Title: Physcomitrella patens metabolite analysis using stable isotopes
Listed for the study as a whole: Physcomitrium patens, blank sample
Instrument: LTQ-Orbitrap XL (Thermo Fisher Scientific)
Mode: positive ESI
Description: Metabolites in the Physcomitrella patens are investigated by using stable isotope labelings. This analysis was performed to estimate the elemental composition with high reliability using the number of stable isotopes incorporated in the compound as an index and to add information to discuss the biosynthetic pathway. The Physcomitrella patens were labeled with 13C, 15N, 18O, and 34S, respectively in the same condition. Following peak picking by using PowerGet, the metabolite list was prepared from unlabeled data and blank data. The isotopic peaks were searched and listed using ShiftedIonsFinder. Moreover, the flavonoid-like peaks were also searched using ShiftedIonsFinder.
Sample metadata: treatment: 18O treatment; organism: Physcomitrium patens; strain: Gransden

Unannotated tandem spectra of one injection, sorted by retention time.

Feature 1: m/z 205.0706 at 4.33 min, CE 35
m/z=87.0282; i=4
m/z=97.0552; i=7
m/z=108.9735; i=7
m/z=127.0787; i=18
m/z=133.0248; i=6
m/z=135.1373; i=8
m/z=145.1000; i=18
m/z=149.0457; i=8
m/z=158.9711; i=21
m/z=161.0343; i=8
m/z=162.9842; i=22
m/z=164.0502; i=19
m/z=169.0697; i=10
m/z=177.1383; i=28
m/z=187.1107; i=100
m/z=189.9450; i=21

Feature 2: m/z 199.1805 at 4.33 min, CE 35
m/z=74.0703; i=100
m/z=117.1112; i=7
m/z=153.1471; i=20
m/z=156.8964; i=6
m/z=158.1077; i=51
m/z=163.1414; i=10
m/z=171.0708; i=10
m/z=181.1182; i=84
m/z=182.0654; i=4
m/z=184.2240; i=4

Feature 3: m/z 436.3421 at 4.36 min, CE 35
m/z=390.9435; i=100

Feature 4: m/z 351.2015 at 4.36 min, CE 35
m/z=146.0022; i=7
m/z=147.0622; i=8
m/z=187.1000; i=16
m/z=204.9858; i=24
m/z=315.2095; i=10
m/z=332.8968; i=100

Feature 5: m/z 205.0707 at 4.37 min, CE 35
m/z=96.9948; i=6
m/z=109.0259; i=8
m/z=127.0347; i=19
m/z=133.0724; i=6
m/z=135.0650; i=12
m/z=139.0118; i=4
m/z=145.1071; i=17
m/z=149.0846; i=12
m/z=159.0835; i=18
m/z=161.0865; i=7
m/z=163.0963; i=21
m/z=164.0285; i=22
m/z=168.9995; i=9
m/z=177.0635; i=31
m/z=184.9392; i=5
m/z=187.0563; i=100
m/z=188.1917; i=9
m/z=190.0878; i=26

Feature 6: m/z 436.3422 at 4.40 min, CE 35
m/z=391.0169; i=100

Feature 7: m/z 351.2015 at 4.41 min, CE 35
m/z=127.0991; i=7
m/z=129.0447; i=12
m/z=187.1853; i=14
m/z=189.0104; i=5
m/z=205.0675; i=25
m/z=277.1608; i=5
m/z=288.1591; i=6
m/z=289.0747; i=5
m/z=295.1850; i=8
m/z=304.9430; i=7
m/z=309.6802; i=12
m/z=314.8991; i=28
m/z=324.1985; i=4
m/z=332.9220; i=100
m/z=333.7053; i=10

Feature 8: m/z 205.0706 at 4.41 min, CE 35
m/z=87.0881; i=6
m/z=96.9780; i=6
m/z=109.1231; i=11
m/z=127.0186; i=23
m/z=132.9568; i=5
m/z=135.1355; i=6
m/z=145.0396; i=23
m/z=149.0855; i=14
m/z=159.0423; i=21
m/z=161.0367; i=7
m/z=163.0477; i=21
m/z=164.1175; i=14
m/z=168.9640; i=8
m/z=177.0696; i=27
m/z=187.0349; i=100
m/z=188.0390; i=5
m/z=190.1064; i=30

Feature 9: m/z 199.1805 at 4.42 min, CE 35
m/z=74.0212; i=100
m/z=100.0761; i=35
m/z=117.1200; i=13
m/z=143.1908; i=4
m/z=153.1798; i=19
m/z=157.9550; i=24
m/z=163.1340; i=8
m/z=171.1898; i=8
m/z=181.1097; i=82
m/z=184.1643; i=5

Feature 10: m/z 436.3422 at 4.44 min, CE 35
m/z=390.3992; i=8
m/z=391.0141; i=100

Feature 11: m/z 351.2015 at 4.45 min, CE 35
m/z=147.0967; i=23
m/z=187.0814; i=11
m/z=204.8021; i=23
m/z=253.1397; i=4
m/z=259.1518; i=4
m/z=315.0938; i=22
m/z=333.0132; i=100

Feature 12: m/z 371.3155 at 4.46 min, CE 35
m/z=111.0568; i=9
m/z=129.0733; i=43
m/z=147.0211; i=41
m/z=240.7915; i=31
m/z=258.9626; i=100
m/z=325.0328; i=9
m/z=352.8598; i=4
m/z=355.0619; i=58

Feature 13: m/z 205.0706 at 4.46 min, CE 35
m/z=97.1132; i=6
m/z=109.0731; i=6
m/z=127.0264; i=18
m/z=133.0216; i=5
m/z=145.0079; i=15
m/z=149.1411; i=15
m/z=159.0907; i=20
m/z=161.1567; i=6
m/z=163.1097; i=17
m/z=164.0013; i=10
m/z=169.0903; i=9
m/z=177.1676; i=25
m/z=187.0724; i=100
m/z=188.0849; i=9
m/z=189.9536; i=26

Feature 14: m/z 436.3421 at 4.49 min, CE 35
m/z=390.9646; i=100

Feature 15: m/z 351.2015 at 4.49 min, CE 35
m/z=127.1573; i=10
m/z=129.0174; i=7
m/z=147.1667; i=12
m/z=187.0444; i=15
m/z=205.0620; i=22
m/z=259.2441; i=5
m/z=290.9535; i=6
m/z=304.9151; i=12
m/z=315.0685; i=25
m/z=319.1603; i=5
m/z=333.0948; i=100
m/z=339.7798; i=4
m/z=342.7894; i=10

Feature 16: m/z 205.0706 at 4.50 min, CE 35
m/z=87.1067; i=5
m/z=109.1073; i=8
m/z=127.0691; i=11
m/z=135.1223; i=4
m/z=139.0687; i=4
m/z=145.0214; i=20
m/z=149.1269; i=15
m/z=158.9640; i=25
m/z=161.1428; i=5
m/z=163.0519; i=14
m/z=164.0903; i=8
m/z=169.0263; i=7
m/z=177.0101; i=22
m/z=187.0775; i=100
m/z=188.1463; i=9
m/z=189.9481; i=24

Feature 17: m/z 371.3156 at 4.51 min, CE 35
m/z=111.1253; i=15
m/z=129.0695; i=44
m/z=146.9865; i=53
m/z=241.0204; i=25
m/z=259.0715; i=100
m/z=329.8831; i=6
m/z=334.7736; i=6
m/z=353.0356; i=14
m/z=355.0597; i=62

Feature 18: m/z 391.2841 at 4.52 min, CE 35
m/z=148.9970; i=100
m/z=150.1194; i=4
m/z=167.0545; i=21
m/z=279.0496; i=28

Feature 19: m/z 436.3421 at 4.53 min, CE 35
m/z=391.0041; i=100

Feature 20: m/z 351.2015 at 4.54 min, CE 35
m/z=144.9471; i=4
m/z=147.0915; i=9
m/z=187.1187; i=7
m/z=204.9797; i=17
m/z=253.3162; i=5
m/z=291.2003; i=5
m/z=305.3623; i=5
m/z=315.0453; i=14
m/z=332.8734; i=100

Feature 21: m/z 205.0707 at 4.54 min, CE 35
m/z=97.0260; i=8
m/z=109.0199; i=8
m/z=127.0909; i=21
m/z=135.1247; i=4
m/z=144.9584; i=20
m/z=148.9491; i=13
m/z=159.1134; i=17
m/z=163.1928; i=23
m/z=164.1463; i=11
m/z=169.0542; i=11
m/z=177.1399; i=27
m/z=187.0008; i=100
m/z=188.0609; i=7
m/z=189.9979; i=28

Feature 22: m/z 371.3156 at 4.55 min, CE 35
m/z=111.1260; i=12
m/z=129.0474; i=48
m/z=146.9769; i=50
m/z=259.0580; i=100
m/z=329.7536; i=10
m/z=353.1747; i=4
m/z=355.0844; i=53

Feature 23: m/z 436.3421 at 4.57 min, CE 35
m/z=390.4321; i=31
m/z=391.0644; i=100

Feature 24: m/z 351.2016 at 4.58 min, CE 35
m/z=111.0252; i=5
m/z=146.0796; i=7
m/z=146.9434; i=23
m/z=186.9871; i=21
m/z=205.1700; i=32
m/z=291.3549; i=6
m/z=293.0726; i=7
m/z=297.0438; i=12
m/z=304.9318; i=13
m/z=307.1782; i=5
m/z=309.9266; i=26
m/z=314.9364; i=7
m/z=323.1050; i=6
m/z=330.1302; i=6
m/z=331.1003; i=11
m/z=333.1856; i=100
m/z=334.1067; i=6
m/z=342.0611; i=7

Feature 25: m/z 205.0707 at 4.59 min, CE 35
m/z=109.0830; i=11
m/z=127.0536; i=17
m/z=135.0523; i=8
m/z=144.9712; i=20
m/z=149.0787; i=16
m/z=157.0176; i=6
m/z=158.9868; i=20
m/z=160.8538; i=8
m/z=163.0976; i=12
m/z=164.0602; i=24
m/z=169.0376; i=7
m/z=177.1629; i=24
m/z=181.9587; i=5
m/z=187.0149; i=100
m/z=188.1537; i=7
m/z=189.8596; i=20
m/z=193.1225; i=13
m/z=195.7783; i=6

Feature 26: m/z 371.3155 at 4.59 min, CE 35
m/z=110.9497; i=10
m/z=128.9572; i=53
m/z=147.1107; i=50
m/z=240.2479; i=11
m/z=240.9648; i=34
m/z=258.9680; i=100
m/z=311.2141; i=5
m/z=324.8586; i=6
m/z=325.7710; i=5
m/z=330.0312; i=4
m/z=339.3433; i=4
m/z=353.1865; i=10
m/z=355.0750; i=74

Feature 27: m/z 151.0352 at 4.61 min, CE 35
m/z=109.9437; i=100
m/z=110.9811; i=13
m/z=127.9567; i=6

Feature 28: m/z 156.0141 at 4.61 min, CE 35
m/z=110.1064; i=100

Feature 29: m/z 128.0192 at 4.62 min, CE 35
m/z=84.1041; i=8
m/z=109.9793; i=100

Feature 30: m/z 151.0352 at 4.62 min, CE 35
m/z=111.9651; i=100
m/z=129.8907; i=5

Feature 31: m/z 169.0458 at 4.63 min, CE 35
m/z=128.0022; i=100
m/z=145.9055; i=8

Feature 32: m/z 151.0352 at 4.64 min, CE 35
m/z=109.9931; i=100
m/z=111.0074; i=12
m/z=127.9283; i=6

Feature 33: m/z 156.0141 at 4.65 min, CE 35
m/z=109.9744; i=100
m/z=127.9796; i=5

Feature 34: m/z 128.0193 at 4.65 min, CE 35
m/z=84.0003; i=8
m/z=110.0708; i=100

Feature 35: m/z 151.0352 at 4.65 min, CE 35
m/z=111.9805; i=100

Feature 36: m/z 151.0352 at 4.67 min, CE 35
m/z=110.0986; i=100
m/z=111.0315; i=8
m/z=127.9003; i=4

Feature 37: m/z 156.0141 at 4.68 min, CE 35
m/z=110.0938; i=100
m/z=127.9980; i=4

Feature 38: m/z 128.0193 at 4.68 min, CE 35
m/z=110.0225; i=100

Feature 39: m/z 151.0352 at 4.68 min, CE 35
m/z=111.9621; i=100
m/z=130.0697; i=4

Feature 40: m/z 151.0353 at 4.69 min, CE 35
m/z=109.9424; i=100
m/z=111.0161; i=13
m/z=127.8902; i=6

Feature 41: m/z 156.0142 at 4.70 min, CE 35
m/z=110.0284; i=100
m/z=127.9353; i=5

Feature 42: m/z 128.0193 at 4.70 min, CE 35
m/z=84.0292; i=7
m/z=110.0421; i=100

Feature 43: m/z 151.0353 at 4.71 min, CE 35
m/z=112.0015; i=100
m/z=130.0163; i=6

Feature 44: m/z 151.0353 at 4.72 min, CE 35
m/z=109.9721; i=100
m/z=110.9922; i=11
m/z=127.9019; i=6

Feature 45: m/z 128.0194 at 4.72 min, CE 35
m/z=109.9975; i=100

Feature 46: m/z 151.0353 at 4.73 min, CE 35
m/z=111.9819; i=100
m/z=129.8759; i=6

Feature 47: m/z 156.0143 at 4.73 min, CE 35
m/z=109.9970; i=100
m/z=127.8965; i=5

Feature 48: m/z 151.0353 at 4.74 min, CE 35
m/z=109.9936; i=100
m/z=110.9907; i=14
m/z=127.9505; i=6

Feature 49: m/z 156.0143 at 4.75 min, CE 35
m/z=109.9590; i=100
m/z=128.0043; i=5

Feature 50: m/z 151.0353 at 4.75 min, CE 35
m/z=111.9982; i=100
m/z=129.9176; i=4

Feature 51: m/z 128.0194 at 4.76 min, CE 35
m/z=110.0510; i=100

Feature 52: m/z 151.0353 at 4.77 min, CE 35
m/z=109.9581; i=100
m/z=111.0599; i=11
m/z=127.9604; i=6

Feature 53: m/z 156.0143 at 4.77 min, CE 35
m/z=109.9977; i=100
m/z=127.9308; i=5

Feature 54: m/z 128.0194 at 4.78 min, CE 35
m/z=84.0341; i=4
m/z=109.9798; i=100

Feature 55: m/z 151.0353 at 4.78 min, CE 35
m/z=111.9783; i=100
m/z=129.9393; i=4

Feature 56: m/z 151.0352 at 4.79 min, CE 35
m/z=109.9898; i=100
m/z=111.0444; i=12
m/z=127.9550; i=6

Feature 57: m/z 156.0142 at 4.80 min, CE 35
m/z=109.9917; i=100
m/z=127.9618; i=5

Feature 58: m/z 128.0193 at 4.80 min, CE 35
m/z=109.9755; i=100

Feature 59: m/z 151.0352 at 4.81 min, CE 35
m/z=111.9539; i=100
m/z=129.8997; i=5

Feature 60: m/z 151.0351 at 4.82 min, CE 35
m/z=110.0313; i=100
m/z=111.0118; i=9
m/z=127.9388; i=4
